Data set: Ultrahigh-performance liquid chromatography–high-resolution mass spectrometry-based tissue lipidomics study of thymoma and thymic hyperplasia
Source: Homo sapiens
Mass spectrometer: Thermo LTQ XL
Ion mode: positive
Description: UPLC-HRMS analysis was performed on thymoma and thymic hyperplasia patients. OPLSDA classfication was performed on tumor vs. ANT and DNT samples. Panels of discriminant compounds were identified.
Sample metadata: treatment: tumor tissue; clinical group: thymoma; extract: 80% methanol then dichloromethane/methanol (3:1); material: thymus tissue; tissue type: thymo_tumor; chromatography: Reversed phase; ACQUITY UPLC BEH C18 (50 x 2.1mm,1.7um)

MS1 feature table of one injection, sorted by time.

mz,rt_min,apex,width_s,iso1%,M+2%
760.456,9.00,1.7e4,8,-,-
822.654,9.01,2.7e4,8,-,-
758.608,9.01,2.7e4,14,29,-
768.639,9.01,1.2e4,11,-,-
768.482,9.01,1.1e4,8,-,-
758.629,9.03,1.7e4,10,-,-
797.599,9.03,1.4e4,16,-,-
603.498,9.03,9.5e3,8,-,-
856.527,9.03,9.0e3,9,-,-
811.656,9.04,3.4e4,16,-,-
784.645,9.04,2.0e4,7,-,-
760.386,9.04,1.1e4,6,-,-
761.691,9.04,9.5e3,8,-,-
914.662,9.04,9.1e3,15,-,-
787.641,9.06,5.5e4,17,-,-
761.625,9.06,4.7e4,10,-,-
198.188,9.06,4.0e4,6,-,-
768.527,9.06,3.9e4,8,47,-
761.562,9.06,3.7e4,8,-,-
429.552,9.06,1.7e4,6,-,-
761.661,9.06,1.4e4,6,-,-
884.519,9.06,1.4e4,13,-,-
759.612,9.06,9.4e3,12,-,-
520.508,9.06,9.1e3,13,-,-
200.058,9.07,2.5e4,9,-,-
734.623,9.07,1.1e4,7,-,-
786.682,9.09,3.0e4,6,35,-
708.512,9.09,2.2e4,19,-,-
769.609,9.09,1.7e4,18,-,-
720.557,9.09,1.5e4,9,38,-
734.615,9.09,1.2e4,16,-,-
685.558,9.09,1.0e4,27,-,-
786.514,9.10,1.8e4,24,-,-
796.664,9.12,1.3e4,12,-,-
760.680,9.12,1.2e4,9,-,-
837.544,9.12,1.2e4,6,-,-
761.503,9.12,1.1e4,13,-,-
787.720,9.12,9.5e3,10,-,-
787.575,9.13,4.5e4,20,23,-
810.629,9.13,2.9e4,9,-,-
